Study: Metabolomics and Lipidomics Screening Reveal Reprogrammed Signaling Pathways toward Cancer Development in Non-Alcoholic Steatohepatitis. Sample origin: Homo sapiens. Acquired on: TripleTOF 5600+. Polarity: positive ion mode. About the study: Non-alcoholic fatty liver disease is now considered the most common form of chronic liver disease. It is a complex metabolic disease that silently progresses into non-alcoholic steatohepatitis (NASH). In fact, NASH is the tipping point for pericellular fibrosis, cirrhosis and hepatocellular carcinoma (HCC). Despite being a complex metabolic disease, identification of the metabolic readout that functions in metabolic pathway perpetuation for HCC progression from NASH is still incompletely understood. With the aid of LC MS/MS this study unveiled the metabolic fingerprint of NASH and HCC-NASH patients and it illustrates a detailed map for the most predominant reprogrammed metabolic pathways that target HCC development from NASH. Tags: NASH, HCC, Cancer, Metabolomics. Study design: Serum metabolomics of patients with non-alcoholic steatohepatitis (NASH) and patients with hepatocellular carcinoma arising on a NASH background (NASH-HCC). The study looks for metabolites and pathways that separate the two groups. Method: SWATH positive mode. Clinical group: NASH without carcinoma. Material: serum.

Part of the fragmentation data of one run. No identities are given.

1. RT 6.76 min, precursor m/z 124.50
55.0531; 10 / 58.0644; 70 / 59.0486; 34 / 59.0717; 25 / 65.0368; 23 / 70.0644; 30 / 72.0795; 8 / 73.0618; 10 / 77.0371; 10 / 79.0520; 8 / 84.0450; 9 / 84.0791; 10 / 91.0526; 11 / 103.0517; 8 / 114.0884; 23 / 118.0848; 100 / 119.0869; 14 / 121.0285; 10

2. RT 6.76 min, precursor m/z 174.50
55.0531; 39 / 70.0643; 39 / 72.0791; 37 / 105.0680; 31 / 107.0468; 43 / 115.0518; 32 / 117.0657; 31 / 118.0754; 45 / 120.0802; 29 / 127.0522; 28 / 133.0647; 38 / 135.0421; 81 / 144.0739; 31 / 146.0605; 29 / 149.0225; 100 / 157.0914; 29 / 162.1133; 79 / 163.0383; 40

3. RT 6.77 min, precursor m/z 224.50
91.0536; 17 / 103.0550; 21 / 118.0668; 17 / 120.0809; 100 / 121.0829; 15 / 144.0817; 16 / 146.0607; 29 / 147.0734; 13 / 149.0244; 40 / 149.0601; 16 / 159.0687; 14 / 161.1067; 21 / 165.0574; 15 / 188.0717; 35 / 205.1610; 41 / 207.1139; 91 / 208.1173; 19 / 220.1816; 14

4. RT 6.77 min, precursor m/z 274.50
57.0710; 3 / 89.0604; 5 / 120.0803; 5 / 121.0296; 4 / 133.0850; 9 / 136.0622; 4 / 149.0231; 100 / 150.0239; 11 / 166.0837; 3 / 177.1159; 4 / 205.0852; 8 / 206.0899; 3 / 221.1289; 3 / 239.1534; 3 / 251.1994; 3 / 252.1580; 3 / 253.1350; 4 / 261.1370; 5

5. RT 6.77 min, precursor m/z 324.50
89.0596; 14 / 103.0388; 11 / 133.0880; 20 / 177.1149; 13 / 265.1318; 17 / 271.1336; 15 / 283.1766; 41 / 284.1848; 17 / 297.1570; 30 / 305.1618; 85 / 306.1651; 16 / 311.1362; 27 / 315.2335; 16 / 316.1787; 10 / 319.1424; 32 / 320.1440; 12 / 321.1325; 100 / 322.1353; 19

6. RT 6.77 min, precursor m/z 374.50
73.0475; 21 / 129.0563; 16 / 149.0235; 60 / 167.0347; 14 / 199.9260; 18 / 266.9986; 55 / 281.0531; 17 / 295.1094; 11 / 307.1776; 12 / 355.0692; 100 / 356.0771; 34 / 357.0718; 23 / 357.2151; 21 / 363.1617; 14 / 365.1802; 15 / 366.1751; 14 / 371.1043; 42 / 372.1055; 20

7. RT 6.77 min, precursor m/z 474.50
147.0664; 16 / 221.0860; 33 / 281.0532; 21 / 295.1069; 15 / 341.0190; 60 / 342.0234; 20 / 343.0135; 14 / 369.1208; 34 / 429.0907; 38 / 430.0894; 15 / 431.0876; 14 / 445.1191; 100 / 446.1222; 45 / 447.1221; 23 / 459.1756; 18 / 462.1489; 19 / 463.1520; 16 / 467.1779; 23

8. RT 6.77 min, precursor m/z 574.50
157.1076; 19 / 222.0886; 24 / 237.1368; 22 / 266.9964; 32 / 320.1594; 31 / 322.7163; 16 / 325.1528; 16 / 371.1301; 44 / 417.2145; 33 / 423.1895; 18 / 535.1962; 20 / 551.2128; 31 / 552.2003; 20 / 554.2928; 93 / 555.2803; 95 / 556.2966; 100 / 561.1989; 23 / 561.2569; 20

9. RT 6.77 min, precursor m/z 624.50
221.0803; 21 / 222.0839; 12 / 266.9975; 11 / 281.0491; 23 / 282.0460; 11 / 355.0688; 75 / 356.0608; 29 / 357.0677; 18 / 371.1006; 9 / 400.9851; 11 / 607.2312; 8 / 610.1796; 100 / 610.3165; 17 / 611.1892; 83 / 612.1868; 57 / 612.2349; 10 / 613.1674; 22 / 613.2107; 16

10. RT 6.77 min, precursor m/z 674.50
112.8945; 41 / 223.0768; 31 / 266.9955; 17 / 281.0141; 21 / 341.0117; 60 / 342.0253; 38 / 343.0041; 23 / 355.0652; 51 / 356.0805; 30 / 429.0905; 100 / 430.0892; 52 / 431.0970; 48 / 433.0835; 17 / 489.0534; 18 / 654.4579; 37 / 655.3036; 27 / 655.6434; 27 / 666.6823; 21

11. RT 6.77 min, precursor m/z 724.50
112.8951; 33 / 114.8936; 23 / 468.5607; 25 / 628.9807; 29 / 698.3276; 31 / 701.3207; 31 / 701.6828; 31 / 708.8423; 100 / 710.6557; 39 / 712.3470; 39 / 713.8087; 35 / 715.3013; 23 / 717.7320; 31 / 718.3223; 31 / 718.8940; 46 / 719.3397; 35 / 721.2700; 31 / 721.3800; 23

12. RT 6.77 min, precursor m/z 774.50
281.0474; 50 / 355.0765; 36 / 504.1127; 34 / 754.6943; 28 / 754.8844; 28 / 755.0345; 56 / 757.4202; 28 / 758.2229; 100 / 759.2354; 84 / 759.6644; 55 / 760.2435; 69 / 761.1949; 60 / 763.2137; 51 / 763.3472; 28 / 764.2253; 54 / 764.8831; 37 / 768.3830; 23 / 770.5864; 33

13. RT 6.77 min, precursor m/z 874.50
112.8966; 44 / 420.6745; 56 / 690.4606; 36 / 714.3989; 36 / 746.3801; 37 / 748.3784; 94 / 780.3550; 38 / 854.3926; 90 / 858.3946; 65 / 859.4182; 40 / 859.7494; 50 / 860.3292; 100 / 866.9362; 40 / 867.4460; 40 / 868.4172; 50 / 869.4204; 60 / 870.8701; 30 / 872.7632; 30

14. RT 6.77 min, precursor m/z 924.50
206.9846; 38 / 658.4851; 49 / 852.2626; 48 / 854.2510; 48 / 902.8608; 50 / 906.2972; 93 / 907.4339; 82 / 908.2617; 43 / 908.4466; 100 / 909.1987; 43 / 912.4421; 86 / 914.7993; 76 / 915.4349; 57 / 916.9738; 57 / 918.3879; 65 / 922.0226; 36 / 922.4429; 50 / 922.6959; 57

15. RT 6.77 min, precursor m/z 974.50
112.8983; 41 / 950.9160; 45 / 951.3995; 100 / 953.9494; 69 / 956.0879; 36 / 957.1318; 27 / 958.3905; 46 / 958.9108; 69 / 959.4094; 46 / 960.5383; 91 / 966.4348; 55 / 966.8937; 92 / 967.2289; 37 / 967.5188; 55 / 967.8527; 69 / 969.0436; 28 / 970.7281; 46 / 972.1586; 28

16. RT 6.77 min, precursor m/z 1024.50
112.8966; 27 / 910.2319; 30 / 1004.7332; 40 / 1005.0735; 95 / 1005.7657; 47 / 1006.0880; 53 / 1006.4260; 100 / 1006.7638; 84 / 1007.1011; 55 / 1007.4388; 82 / 1013.0900; 26 / 1013.4182; 37 / 1016.3380; 42 / 1018.4911; 32 / 1019.3656; 32 / 1022.0837; 21 / 1022.4565; 48 / 1022.6899; 32

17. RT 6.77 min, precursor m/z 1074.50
1053.4395; 38 / 1054.2830; 69 / 1057.1278; 38 / 1060.3490; 61 / 1063.4645; 46 / 1064.3029; 31 / 1064.4631; 46 / 1065.4442; 85 / 1065.9692; 61 / 1066.5615; 31 / 1066.8014; 38 / 1067.4011; 31 / 1067.6595; 70 / 1068.2826; 62 / 1069.2013; 54 / 1071.2710; 31 / 1072.0894; 77 / 1072.4659; 100

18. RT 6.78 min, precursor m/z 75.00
51.0241; 4 / 53.0010; 7 / 53.0390; 3 / 55.0555; 8 / 56.0476; 5 / 58.0652; 2 / 59.0505; 100 / 60.0490; 16 / 61.0380; 14 / 65.0383; 7 / 68.0498; 2 / 69.0443; 33 / 70.0623; 13 / 72.0781; 11

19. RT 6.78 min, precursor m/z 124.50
55.0516; 8 / 58.0642; 83 / 59.0478; 14 / 59.0714; 30 / 65.0372; 25 / 70.0636; 32 / 72.0796; 16 / 73.0635; 10 / 77.0374; 14 / 80.0481; 10 / 84.0812; 11 / 91.0532; 10 / 109.0079; 8 / 114.0900; 34 / 116.0694; 8 / 117.0634; 13 / 118.0848; 100 / 121.0282; 11

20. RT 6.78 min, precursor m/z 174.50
70.0642; 29 / 72.0789; 51 / 81.0671; 28 / 84.9593; 31 / 93.0637; 30 / 115.0533; 27 / 117.0639; 32 / 118.0646; 40 / 119.0857; 28 / 120.0407; 28 / 120.0800; 29 / 133.0638; 44 / 135.0450; 68 / 149.0221; 74 / 157.0950; 28 / 162.1136; 100 / 163.0387; 42 / 171.0863; 47

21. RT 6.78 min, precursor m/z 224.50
103.0547; 23 / 118.0675; 18 / 120.0823; 100 / 121.0836; 20 / 131.0499; 19 / 141.0025; 16 / 144.0850; 20 / 146.0616; 34 / 147.0706; 17 / 149.0244; 64 / 159.0650; 19 / 161.1087; 20 / 165.0583; 25 / 188.0707; 35 / 205.1612; 58 / 207.1144; 73 / 208.1256; 15 / 219.1755; 15

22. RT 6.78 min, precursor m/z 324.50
89.0593; 14 / 103.0389; 12 / 133.0850; 13 / 177.1126; 12 / 197.9261; 11 / 265.1336; 13 / 283.1778; 44 / 297.1518; 29 / 298.1561; 11 / 303.1018; 13 / 305.1553; 96 / 306.1609; 12 / 311.1369; 17 / 313.1994; 11 / 319.1391; 28 / 320.1353; 12 / 321.1315; 100 / 322.1359; 18

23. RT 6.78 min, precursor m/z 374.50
73.0460; 16 / 149.0232; 36 / 167.0329; 13 / 267.0006; 31 / 267.9960; 16 / 281.0536; 17 / 307.1742; 13 / 341.1014; 12 / 351.0988; 11 / 353.9264; 10 / 355.0677; 100 / 356.0697; 22 / 357.0654; 31 / 357.2086; 27 / 369.1092; 11 / 370.6943; 15 / 371.0999; 55 / 372.1035; 24

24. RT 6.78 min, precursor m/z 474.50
73.0480; 19 / 147.0655; 32 / 149.0478; 19 / 207.0343; 30 / 221.0847; 50 / 223.0694; 14 / 281.0502; 53 / 283.0577; 13 / 341.0215; 100 / 342.0202; 49 / 343.0188; 19 / 344.0241; 17 / 369.1198; 32 / 429.0843; 31 / 430.0851; 14 / 445.1188; 47 / 446.1236; 19 / 459.1704; 15

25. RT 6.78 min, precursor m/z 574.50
221.0861; 25 / 223.0812; 31 / 237.1319; 36 / 295.1097; 25 / 320.1680; 21 / 371.1205; 26 / 417.2139; 49 / 551.2224; 41 / 554.2911; 58 / 555.3073; 77 / 556.2853; 100 / 557.2977; 30 / 558.2999; 22 / 561.1431; 26 / 562.1532; 30 / 562.2560; 41 / 571.1564; 27 / 572.3113; 48

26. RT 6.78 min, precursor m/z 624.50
221.0807; 19 / 266.9961; 12 / 281.0496; 10 / 355.0659; 61 / 356.0724; 27 / 357.0790; 18 / 371.1006; 8 / 601.2496; 13 / 610.1755; 100 / 611.2008; 96 / 612.1821; 41 / 612.2711; 20 / 613.1686; 16 / 614.1878; 14 / 615.1821; 13 / 617.2745; 10 / 618.2879; 8 / 619.2899; 13

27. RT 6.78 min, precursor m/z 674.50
112.8965; 21 / 221.0838; 30 / 281.0496; 20 / 304.7469; 21 / 341.0183; 67 / 343.0140; 19 / 355.0721; 55 / 356.0772; 21 / 400.9932; 22 / 429.0863; 100 / 430.0828; 31 / 568.5168; 29 / 573.2954; 58 / 633.2347; 45 / 652.3137; 20 / 659.2717; 51 / 665.2974; 21 / 671.3760; 41

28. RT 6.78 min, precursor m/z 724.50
112.8962; 44 / 114.8964; 44 / 361.1366; 60 / 452.7485; 40 / 561.1887; 75 / 595.2946; 61 / 651.0267; 48 / 656.3488; 48 / 702.3563; 83 / 703.2511; 50 / 706.3467; 75 / 708.2716; 100 / 708.3481; 50 / 708.4276; 76 / 709.0190; 67 / 710.5013; 67 / 716.3463; 50 / 719.8674; 67

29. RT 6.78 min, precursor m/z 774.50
112.8964; 22 / 114.8943; 24 / 281.0472; 59 / 282.0523; 27 / 341.0254; 24 / 373.0851; 32 / 633.2379; 23 / 754.3646; 20 / 755.3812; 20 / 758.2337; 100 / 759.2307; 46 / 760.2158; 44 / 761.2411; 39 / 762.2490; 41 / 763.8491; 26 / 764.2331; 20 / 764.3580; 31 / 767.3908; 20

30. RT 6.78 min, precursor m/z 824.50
112.8927; 59 / 594.5437; 48 / 609.5612; 39 / 660.5560; 50 / 667.5212; 40 / 776.3835; 44 / 781.4995; 44 / 800.7639; 44 / 801.5634; 44 / 804.2965; 89 / 804.6851; 100 / 806.6652; 45 / 808.4310; 45 / 811.3925; 67 / 814.4249; 45 / 814.9045; 67 / 817.4100; 56 / 817.8676; 51
